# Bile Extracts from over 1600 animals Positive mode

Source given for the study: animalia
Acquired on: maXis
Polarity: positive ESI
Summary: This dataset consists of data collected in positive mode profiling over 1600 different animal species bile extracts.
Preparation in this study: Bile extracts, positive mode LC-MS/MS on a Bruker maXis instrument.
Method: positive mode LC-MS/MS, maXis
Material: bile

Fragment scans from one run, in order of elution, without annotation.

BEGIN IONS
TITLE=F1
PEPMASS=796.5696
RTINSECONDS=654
542.471 50
660.590 999
661.589 404
662.591 246
663.604 53
END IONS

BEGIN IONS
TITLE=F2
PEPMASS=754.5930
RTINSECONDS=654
184.043 54
184.073 134
226.956 40
616.431 56
616.569 174
617.570 44
619.525 67
683.447 72
684.412 42
686.607 999
687.615 481
688.621 269
689.453 40
689.559 63
689.613 82
691.533 51
708.590 72
711.379 111
712.328 50
712.367 58
752.602 54
END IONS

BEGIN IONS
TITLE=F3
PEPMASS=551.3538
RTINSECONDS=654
216.916 40
264.222 42
551.356 999
END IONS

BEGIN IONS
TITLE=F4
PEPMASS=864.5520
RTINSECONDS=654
158.962 909
226.950 999
660.524 54
660.590 145
661.603 65
662.605 60
END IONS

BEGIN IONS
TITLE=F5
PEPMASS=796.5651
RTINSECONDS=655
226.952 41
660.591 999
661.592 402
662.592 214
663.600 52
END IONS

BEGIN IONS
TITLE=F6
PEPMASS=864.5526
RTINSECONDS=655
158.964 999
226.950 770
542.505 41
660.483 50
660.589 290
661.585 89
662.599 92
725.558 57
END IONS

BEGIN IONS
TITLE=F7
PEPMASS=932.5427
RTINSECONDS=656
158.964 294
226.951 999
227.957 56
294.936 75
660.596 119
661.582 70
868.698 50
END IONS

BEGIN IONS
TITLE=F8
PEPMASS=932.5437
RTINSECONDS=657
158.963 315
226.951 999
294.938 86
660.557 50
660.596 110
661.595 52
END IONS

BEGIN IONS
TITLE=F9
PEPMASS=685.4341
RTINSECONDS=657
158.964 126
167.057 132
168.058 79
200.951 121
225.048 112
226.946 121
239.104 63
240.099 125
266.993 54
299.060 120
300.060 67
355.072 176
359.027 438
360.028 148
361.020 96
429.088 161
430.076 71
431.087 74
619.553 121
683.430 652
683.603 76
685.431 999
END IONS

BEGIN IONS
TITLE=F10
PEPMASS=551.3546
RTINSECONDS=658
121.094 57
185.080 61
256.012 51
298.347 59
349.216 56
551.355 999
END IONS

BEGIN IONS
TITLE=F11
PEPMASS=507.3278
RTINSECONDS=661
107.967 52
134.986 62
142.064 57
145.109 47
421.224 66
439.209 49
505.321 83
507.330 999
END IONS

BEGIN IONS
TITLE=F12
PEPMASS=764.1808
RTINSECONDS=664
167.056 246
168.055 108
169.052 95
225.040 189
226.951 131
239.092 211
240.098 116
241.091 97
299.061 477
300.058 223
301.056 429
302.060 90
356.069 95
357.067 91
359.025 193
360.030 240
361.024 178
362.021 97
417.029 116
418.034 102
431.072 106
764.178 999
END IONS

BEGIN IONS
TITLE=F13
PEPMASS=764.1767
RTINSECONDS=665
149.042 68
167.055 172
169.053 78
225.041 119
226.954 78
239.093 197
240.097 88
241.088 98
299.057 210
300.059 245
301.056 268
302.054 107
346.974 69
355.065 70
357.065 71
359.028 150
360.026 118
361.022 216
415.035 67
416.037 64
417.031 95
764.175 999
END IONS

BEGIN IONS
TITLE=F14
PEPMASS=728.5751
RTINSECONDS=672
146.980 174
226.951 149
252.965 77
270.981 152
542.472 208
543.487 176
544.486 69
660.503 195
660.591 999
661.588 334
662.556 148
662.608 390
663.561 83
663.617 137
666.488 124
667.488 167
682.541 65
685.290 56
685.346 97
685.435 489
686.441 255
687.412 58
END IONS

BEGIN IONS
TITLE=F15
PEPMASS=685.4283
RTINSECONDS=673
135.004 64
158.967 77
167.056 70
200.953 62
221.085 86
225.043 83
226.949 150
239.096 155
240.096 63
285.016 88
286.018 55
296.089 56
299.059 125
341.015 103
342.017 79
355.065 163
356.063 60
359.028 190
360.035 73
373.081 73
683.434 734
685.431 999
END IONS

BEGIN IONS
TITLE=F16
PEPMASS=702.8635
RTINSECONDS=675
158.965 206
184.072 250
226.951 999
294.938 49
362.924 109
END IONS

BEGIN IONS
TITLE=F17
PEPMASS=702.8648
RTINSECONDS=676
158.965 175
184.075 210
226.952 999
294.936 57
362.924 69
END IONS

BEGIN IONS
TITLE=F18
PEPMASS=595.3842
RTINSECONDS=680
112.048 53
127.038 49
158.967 125
184.978 67
226.947 195
256.962 75
303.903 54
310.267 50
323.197 48
330.341 67
340.360 50
593.357 57
595.386 999
END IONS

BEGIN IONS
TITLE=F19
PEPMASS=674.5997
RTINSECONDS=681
128.953 52
129.982 46
132.995 63
135.006 296
158.967 146
198.973 48
200.891 54
200.918 95
200.949 877
202.985 84
205.205 46
226.948 245
265.965 112
268.959 93
270.979 111
336.925 60
670.603 69
671.598 319
672.590 144
674.604 999
END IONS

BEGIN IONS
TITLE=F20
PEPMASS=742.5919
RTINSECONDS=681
135.002 198
156.020 50
158.962 63
200.951 306
226.956 151
270.976 176
313.271 52
336.922 87
404.907 67
430.915 49
599.490 127
670.587 52
671.518 47
671.570 55
671.618 197
674.600 999
675.602 564
676.507 43
676.603 265
677.627 119
696.568 40
END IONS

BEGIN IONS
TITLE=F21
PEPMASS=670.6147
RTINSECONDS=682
158.964 68
226.953 140
227.944 29
272.001 27
294.932 30
299.993 27
301.898 29
322.269 27
331.230 26
535.308 37
670.608 999
END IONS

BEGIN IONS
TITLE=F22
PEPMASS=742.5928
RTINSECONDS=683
135.000 53
200.950 129
226.948 89
270.978 76
670.613 109
671.544 47
671.611 215
672.613 85
674.462 96
674.600 999
675.600 455
676.615 273
677.580 86
677.616 95
END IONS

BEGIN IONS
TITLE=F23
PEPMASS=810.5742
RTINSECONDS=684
135.004 110
200.952 56
270.971 119
336.922 51
670.613 215
671.610 118
672.594 44
673.617 42
674.492 55
674.605 999
675.611 451
676.618 366
677.625 62
806.477 52
END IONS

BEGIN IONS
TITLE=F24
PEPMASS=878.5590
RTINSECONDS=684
158.964 999
200.955 89
226.896 72
226.948 811
270.972 145
362.926 50
430.910 44
670.590 68
674.516 51
674.605 121
675.588 66
676.604 53
807.500 41
END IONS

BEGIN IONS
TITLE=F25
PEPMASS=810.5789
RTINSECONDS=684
226.951 66
270.978 68
336.921 65
670.608 170
671.615 142
672.611 43
674.605 999
675.497 46
675.609 565
676.565 103
676.625 212
677.622 84
END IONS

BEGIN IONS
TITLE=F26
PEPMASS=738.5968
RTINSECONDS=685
158.958 64
226.948 83
270.969 46
670.607 999
671.526 74
671.613 631
672.618 145
673.586 41
674.504 79
674.604 613
END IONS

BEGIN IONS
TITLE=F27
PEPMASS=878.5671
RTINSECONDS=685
158.963 856
159.966 54
226.950 999
227.956 56
270.973 62
406.954 43
670.599 43
674.541 44
674.593 141
675.601 101
676.598 77
END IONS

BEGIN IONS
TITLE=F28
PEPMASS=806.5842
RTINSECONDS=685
158.962 79
226.944 82
526.256 77
670.472 46
670.530 166
670.608 999
671.518 56
671.612 421
672.614 142
674.471 47
674.527 108
674.605 757
675.616 92
END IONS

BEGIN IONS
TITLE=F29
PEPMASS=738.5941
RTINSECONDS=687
226.953 54
670.462 67
670.604 999
671.610 400
672.610 99
674.599 373
END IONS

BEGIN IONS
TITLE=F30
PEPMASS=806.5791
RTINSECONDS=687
226.952 80
526.254 54
670.468 44
670.607 999
671.612 473
672.607 165
674.597 458
675.610 87
END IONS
